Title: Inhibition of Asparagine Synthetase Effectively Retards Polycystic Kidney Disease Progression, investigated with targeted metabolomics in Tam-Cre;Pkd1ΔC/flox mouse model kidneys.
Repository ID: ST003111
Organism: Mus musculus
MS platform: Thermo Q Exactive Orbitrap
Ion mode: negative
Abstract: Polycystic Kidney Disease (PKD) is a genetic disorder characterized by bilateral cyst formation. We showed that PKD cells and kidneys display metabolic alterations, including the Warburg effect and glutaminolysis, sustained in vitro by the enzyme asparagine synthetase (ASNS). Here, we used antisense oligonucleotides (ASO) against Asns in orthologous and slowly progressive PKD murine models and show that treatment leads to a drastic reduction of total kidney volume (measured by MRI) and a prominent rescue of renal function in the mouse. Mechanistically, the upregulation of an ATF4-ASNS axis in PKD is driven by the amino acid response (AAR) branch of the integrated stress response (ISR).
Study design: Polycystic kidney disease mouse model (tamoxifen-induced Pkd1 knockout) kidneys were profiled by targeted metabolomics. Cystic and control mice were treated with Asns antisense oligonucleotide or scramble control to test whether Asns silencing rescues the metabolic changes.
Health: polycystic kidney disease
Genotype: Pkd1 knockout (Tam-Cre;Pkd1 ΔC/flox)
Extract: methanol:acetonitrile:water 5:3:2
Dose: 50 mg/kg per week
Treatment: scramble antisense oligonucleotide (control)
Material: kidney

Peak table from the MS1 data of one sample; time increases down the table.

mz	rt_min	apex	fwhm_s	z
412.966	1.87	3.8e5	1	-
368.977	1.87	1.8e5	1	-
339.164	1.87	1.7e5	2	-
251.114	1.87	1.1e5	2	-
366.203	1.87	1.1e5	2	-
281.122	1.87	1.0e5	1	-
335.226	1.87	9.7e4	3	-
113.061	1.87	9.7e4	5	-
179.071	1.87	8.0e4	8	-
222.067	1.87	7.2e4	5	-
279.048	1.87	5.8e4	4	-
160.936	1.87	4.6e5	11	-
237.117	1.87	2.2e5	1	-
327.164	1.87	1.6e5	2	-
230.122	1.87	1.4e5	2	-
321.156	1.87	6.5e4	3	-
304.070	1.87	5.8e4	3	-
271.155	1.88	1.1e5	4	-
341.000	1.88	9.2e4	5	-
473.682	1.88	9.1e4	1	-
303.073	1.88	6.0e4	4	-
82.041	1.88	5.8e4	42	-
449.130	1.88	5.7e4	3	-
121.030	1.88	4.5e5	5	1
146.025	1.88	3.5e5	3	-
106.041	1.88	2.3e5	2	-
287.169	1.88	2.1e5	2	-
143.108	1.88	1.0e5	6	-
155.071	1.88	9.4e4	11	-
573.292	1.88	8.1e4	1	-
293.143	1.88	5.2e5	1	-
295.137	1.88	3.7e5	2	-
436.283	1.88	2.9e5	4	1
305.032	1.88	2.0e5	5	1
392.211	1.88	1.8e5	2	-
211.134	1.88	1.4e5	2	-
281.088	1.88	1.1e5	5	-
99.045	1.88	9.4e4	10	-
221.128	1.88	6.9e4	4	-
320.190	1.88	6.8e4	1	-
267.160	1.88	6.2e4	3	-
231.087	1.88	6.1e4	7	-
421.148	1.88	5.7e4	3	-
285.117	1.89	7.2e5	1	-
263.169	1.89	2.8e5	2	-
265.130	1.89	2.7e5	1	-
153.092	1.89	1.6e5	1	-
343.158	1.89	1.2e5	2	-
429.213	1.89	1.0e5	4	-
373.187	1.89	1.0e5	12	-
318.175	1.89	1.0e5	1	-
515.253	1.89	9.0e4	2	-
353.179	1.89	9.0e4	2	-
379.216	1.89	8.7e4	2	-
463.111	1.89	8.6e4	2	-
305.161	1.89	8.1e4	6	-
299.113	1.89	7.4e4	2	-
193.087	1.89	6.6e4	3	-
453.234	1.89	5.9e4	2	-
324.179	1.89	5.6e4	2	-
255.010	1.89	4.7e5	2	-
185.118	1.89	4.3e5	2	-
201.150	1.89	2.7e5	2	-
482.261	1.89	2.5e5	1	-
182.989	1.89	2.4e5	5	-
240.994	1.89	2.2e5	2	-
201.113	1.89	2.2e5	2	-
135.045	1.89	2.0e5	3	-
341.179	1.89	1.7e5	2	-
342.101	1.89	1.4e5	2	-
403.234	1.89	1.4e5	2	-
419.151	1.89	1.3e5	3	-
310.164	1.89	1.1e5	2	-
205.107	1.89	7.8e4	5	-
317.197	1.89	6.3e4	4	-
443.242	1.89	5.7e4	2	-
554.302	1.89	5.7e4	1	-
136.892	1.90	2.7e5	4	-
304.213	1.90	1.4e5	2	-
315.175	1.90	1.4e5	1	-
359.171	1.90	1.2e5	2	-
636.261	1.90	1.1e5	2	-
580.326	1.90	9.6e4	1	-
225.150	1.90	9.0e4	1	-
345.106	1.90	9.0e4	1	-
221.114	1.90	7.7e4	4	-
363.221	1.90	7.7e4	1	-
379.197	1.90	6.4e4	2	-
145.051	1.90	6.0e4	11	-
327.145	1.90	6.0e4	5	-
197.118	1.90	5.7e4	3	-
283.137	1.90	2.4e5	1	-
329.233	1.90	1.8e5	1	-
540.331	1.90	1.0e5	1	-
309.171	1.90	7.4e4	2	-
251.202	1.90	7.1e4	2	-
526.315	1.90	6.6e4	1	-
357.174	1.90	6.0e4	2	-
161.100	1.91	5.9e5	9	-
418.227	1.91	2.7e5	2	1
534.984	1.91	2.2e5	1	-
796.516	1.91	1.9e5	1	-
526.351	1.91	1.7e5	4	-
315.145	1.91	1.6e5	5	-
246.153	1.91	1.3e5	1	-
506.990	1.91	1.2e5	1	-
685.457	1.91	1.0e5	2	-
361.167	1.91	7.6e4	1	-
387.166	1.91	5.7e4	5	-
345.172	1.91	6.5e5	2	-
577.358	1.91	3.4e5	1	-
515.290	1.91	1.1e5	2	-
541.370	1.91	1.1e5	5	-
166.040	1.91	9.1e4	1	-
406.227	1.91	8.7e4	2	-
607.480	1.91	8.6e4	2	-
301.184	1.91	8.1e4	2	-
339.183	1.91	7.3e4	2	-
309.153	1.92	4.5e5	2	-
263.165	1.92	4.1e5	1	-
661.366	1.92	3.6e5	2	1
225.062	1.92	3.4e5	1	-
69.296	1.92	3.3e5	2	-
569.366	1.92	1.5e5	3	-
301.129	1.92	1.4e5	3	-
604.362	1.92	8.8e4	2	-
445.245	1.92	8.3e4	3	-
69.296	1.92	8.1e4	2	-
142.020	1.92	7.4e4	9	-
159.066	1.92	6.8e4	5	-
137.892	1.92	6.2e4	4	-
244.138	1.92	7.4e5	3	1
595.289	1.92	4.7e5	2	-
216.854	1.92	4.1e5	2	-
307.159	1.92	1.7e5	1	-
223.125	1.92	1.3e5	9	-
641.091	1.92	1.2e5	19	-
520.268	1.92	1.2e5	2	-
217.854	1.92	1.2e5	3	-
375.115	1.92	1.0e5	1	-
359.122	1.92	9.2e4	2	-
279.176	1.92	7.3e4	2	-
245.103	1.92	6.7e4	2	-
582.378	1.92	7.2e5	4	1
129.092	1.92	6.4e5	4	-
543.340	1.92	5.0e5	1	-
266.147	1.92	4.3e5	1	-
359.065	1.92	4.1e5	8	-
568.268	1.92	3.1e5	2	1
587.307	1.92	2.8e5	1	-
575.345	1.92	2.6e5	2	-
397.078	1.92	2.6e5	1	-
333.135	1.92	2.0e5	1	-
208.105	1.92	1.8e5	6	-
565.321	1.92	1.6e5	1	-
479.302	1.92	1.6e5	1	-
253.093	1.92	1.5e5	6	-
144.045	1.92	1.5e5	2	-
96.959	1.92	9.8e4	1	-
68.810	1.92	9.4e4	1	-
371.208	1.92	9.1e4	6	-
223.128	1.92	6.0e4	4	-
128.035	1.92	5.9e4	4	-
557.355	1.93	4.5e5	1	-
444.243	1.93	3.2e5	2	-
249.149	1.93	2.0e5	1	-
531.285	1.93	1.7e5	1	-
649.330	1.93	1.7e5	1	-
239.068	1.93	1.7e5	2	-
313.114	1.93	1.4e5	10	-
622.372	1.93	1.3e5	4	-
357.192	1.93	8.8e4	8	-
239.092	1.93	8.8e4	8	-
284.103	1.93	7.4e4	2	-
403.252	1.93	7.4e4	3	-
359.187	1.93	5.3e5	3	1
568.362	1.93	3.8e5	3	-
540.367	1.93	3.3e5	4	-
72.800	1.93	3.0e5	2	-
589.360	1.93	2.6e5	1	-
79.958	1.93	2.5e5	3	-
389.131	1.93	1.2e5	1	-
331.176	1.93	9.4e4	6	-
343.176	1.93	7.9e4	9	-
253.145	1.94	5.2e5	1	1
373.203	1.94	3.1e5	3	-
621.495	1.94	1.8e5	2	-
814.561	1.94	1.6e5	2	-
224.122	1.94	1.1e5	4	-
238.102	1.94	7.1e4	10	-
359.207	1.94	7.1e4	4	-
122.025	1.94	6.0e4	4	-
323.169	1.94	4.9e5	2	1
417.228	1.94	4.8e5	1	-
283.104	1.94	4.5e5	9	-
243.160	1.94	3.9e5	1	-
675.382	1.94	3.4e5	2	1
621.305	1.94	2.8e5	1	-
120.032	1.94	2.1e5	27	-
529.305	1.94	1.8e5	2	-
622.499	1.94	1.7e5	1	-
699.473	1.94	1.1e5	2	-
270.208	1.94	1.1e5	2	-
597.401	1.94	9.0e4	5	-
555.273	1.95	7.4e5	1	1
507.273	1.95	7.1e5	2	1
603.376	1.95	6.5e5	1	1
411.094	1.95	4.3e5	1	-
531.273	1.95	3.5e5	1	-
389.189	1.95	1.8e5	1	-
183.012	1.95	1.6e5	1	-
287.186	1.95	9.9e4	3	-
607.198	1.95	8.7e4	1	-
130.095	1.95	7.9e4	2	-
243.124	1.95	7.6e4	1	-
496.268	1.95	3.9e5	2	1
379.156	1.95	2.4e5	2	-
528.273	1.95	2.3e5	2	-
77.792	1.95	1.7e5	2	-
407.244	1.95	1.5e5	1	-
552.273	1.95	1.4e5	1	-
645.305	1.95	1.3e5	1	-
209.103	1.95	1.2e5	3	-
161.046	1.95	1.2e5	29	-
399.202	1.95	1.2e5	3	-
208.109	1.96	2.1e5	11	-
238.098	1.96	1.1e5	6	-
248.080	1.96	9.7e4	4	-
371.226	1.96	8.4e4	2	-
462.299	1.96	5.3e5	3	1
138.020	1.96	4.5e5	2	-
597.305	1.96	4.1e5	2	1
317.215	1.96	3.9e5	2	-
329.197	1.96	3.6e5	2	-
617.391	1.96	3.3e5	1	-
386.237	1.96	3.0e5	1	-
597.423	1.96	3.0e5	1	1
410.237	1.96	2.9e5	1	-
329.176	1.96	1.9e5	1	-
387.219	1.96	1.5e5	2	-
522.284	1.96	1.5e5	2	-
295.086	1.96	1.4e5	6	-
161.914	1.96	1.3e5	4	-
369.220	1.96	1.2e5	1	-
408.222	1.96	1.2e5	1	-
287.150	1.96	1.1e5	6	-
199.098	1.96	8.0e4	4	-
500.278	1.96	7.8e4	4	-
287.223	1.96	7.4e4	3	-
273.135	1.96	6.3e4	3	-
227.202	1.96	5.7e4	2	-
405.141	1.97	7.4e5	2	1
611.438	1.97	3.0e5	1	-
337.184	1.97	3.0e5	2	-
689.397	1.97	2.8e5	2	1
115.051	1.97	1.9e5	10	-
256.192	1.97	1.6e5	1	-
432.221	1.97	1.4e5	1	-
434.258	1.97	1.3e5	2	-
169.087	1.97	1.1e5	6	-
225.113	1.97	8.8e4	1	-
713.489	1.97	8.6e4	2	-
345.155	1.97	7.0e4	5	-
354.211	1.97	6.8e4	1	-
557.288	1.97	3.0e5	2	1
425.110	1.97	3.0e5	2	-
631.407	1.97	3.0e5	2	1
332.174	1.97	2.2e5	2	-
393.172	1.97	1.8e5	2	-
580.268	1.97	1.4e5	1	-
867.585	1.97	8.1e4	6	-
893.611	1.97	6.0e4	9	-
483.273	1.97	2.8e5	2	-
556.268	1.97	2.4e5	1	-
81.296	1.97	1.7e5	2	-
651.376	1.97	1.6e5	1	-
311.187	1.97	1.4e5	2	-
271.228	1.97	1.3e5	2	-
272.169	1.97	1.0e5	3	-
709.366	1.97	8.7e4	1	-
371.171	1.97	7.7e4	3	-
369.192	1.97	7.0e4	5	-
373.242	1.97	5.8e4	2	-
374.200	1.98	6.3e5	1	1
818.591	1.98	5.7e5	15	-
362.237	1.98	5.1e5	1	-
277.145	1.98	3.4e5	1	-
258.153	1.98	2.7e5	4	-
804.575	1.98	2.7e5	8	-
846.614	1.98	2.0e5	9	-
177.092	1.98	2.0e5	2	-
596.393	1.98	1.7e5	5	-
474.343	1.98	1.5e5	2	-
255.160	1.98	1.5e5	4	-
407.187	1.98	1.1e5	2	-
509.288	1.98	5.5e5	2	1
307.192	1.98	3.1e5	1	-
323.190	1.98	2.2e5	1	-
713.352	1.98	2.2e5	1	-
313.145	1.98	2.1e5	1	-
820.598	1.98	1.4e5	4	-
429.213	1.98	1.1e5	7	-
329.234	1.98	1.0e5	3	-
415.197	1.98	1.0e5	3	-
800.545	1.98	7.5e4	4	-
466.294	1.98	5.6e4	2	-
485.279	1.99	4.6e5	1	-
434.237	1.99	2.6e5	1	1
430.183	1.99	1.2e5	4	-
205.160	1.99	1.1e5	2	-
419.157	1.99	9.9e4	1	-
269.212	1.99	7.3e4	3	-
315.181	1.99	7.0e4	4	-
173.082	1.99	6.2e4	4	-
199.134	1.99	4.6e5	2	-
400.216	1.99	4.5e5	1	1
388.253	1.99	3.6e5	1	1
409.236	1.99	3.6e5	2	-
604.362	1.99	3.0e5	1	-
866.582	1.99	3.0e5	15	-
529.305	1.99	2.7e5	1	-
573.330	1.99	2.7e5	1	-
473.249	1.99	2.6e5	1	2
485.249	1.99	2.5e5	1	2
299.186	1.99	2.1e5	2	-
638.331	1.99	2.0e5	1	-
703.413	1.99	1.9e5	2	-
852.567	1.99	1.6e5	7	-
367.231	1.99	1.5e5	2	-
444.142	1.99	1.2e5	16	-
349.205	1.99	1.0e5	2	-
612.261	1.99	9.1e4	1	-
136.863	1.99	8.3e4	6	-
535.304	1.99	8.1e4	1	-
343.176	1.99	7.3e4	5	-
566.383	1.99	6.6e4	2	-
117.019	1.99	6.4e4	5	-
395.244	2.00	4.6e5	1	1
351.217	2.00	4.5e5	1	1
653.302	2.00	3.5e5	1	-
439.270	2.00	2.9e5	1	-
483.296	2.00	2.4e5	1	-
66.591	2.00	2.3e5	1	-
739.511	2.00	2.1e5	15	-
388.216	2.00	2.0e5	1	1
527.323	2.00	1.9e5	1	-
403.196	2.00	1.4e5	3	-
439.125	2.00	1.3e5	1	-
923.507	2.00	1.2e5	1	-
411.242	2.00	1.1e5	1	-
870.620	2.00	1.1e5	7	1
269.176	2.00	9.9e4	6	-
590.346	2.00	9.2e4	1	-
84.800	2.00	7.5e4	1	-
156.991	2.00	7.3e4	2	-
101.061	2.00	6.5e4	5	-
362.172	2.00	3.8e5	1	1
843.595	2.00	2.9e5	17	-
854.592	2.00	2.3e5	9	1
415.234	2.00	2.1e5	2	1
171.139	2.00	1.2e5	3	-
290.197	2.00	1.0e5	1	-
308.197	2.00	9.9e4	2	-
824.545	2.00	8.9e4	7	-
245.103	2.00	6.5e4	5	-
378.167	2.00	5.8e4	2	-
257.176	2.01	4.1e5	1	1
474.257	2.01	3.4e5	2	2
561.814	2.01	1.7e5	1	2
753.383	2.01	1.7e5	1	-
571.349	2.01	1.5e5	1	-
152.035	2.01	1.5e5	2	-
805.580	2.01	1.5e5	9	-
435.252	2.01	1.0e5	1	-
221.114	2.01	9.2e4	3	-
389.197	2.01	3.8e5	2	-
819.596	2.01	3.1e5	11	-
481.295	2.01	2.3e5	1	-
486.257	2.01	1.8e5	2	1
482.254	2.01	9.4e4	5	-
827.564	2.01	6.3e4	3	-
209.155	2.01	6.2e4	1	-
830.592	2.01	6.3e5	9	1
403.213	2.01	5.5e5	1	1
165.056	2.01	5.4e5	1	-
417.156	2.01	4.4e5	2	1
353.215	2.01	3.4e5	2	1
426.232	2.01	2.1e5	2	1
333.247	2.01	2.0e5	2	-
232.098	2.01	1.6e5	1	-
403.140	2.01	1.4e5	1	-
839.564	2.01	1.2e5	10	-
90.731	2.01	1.0e5	11	-
848.581	2.01	8.1e4	11	-
333.207	2.01	7.7e4	2	-
832.513	2.01	7.5e4	6	-
371.226	2.01	7.2e4	5	-
922.491	2.01	6.7e4	3	-
414.232	2.01	6.7e4	2	-
815.564	2.01	6.7e4	8	-
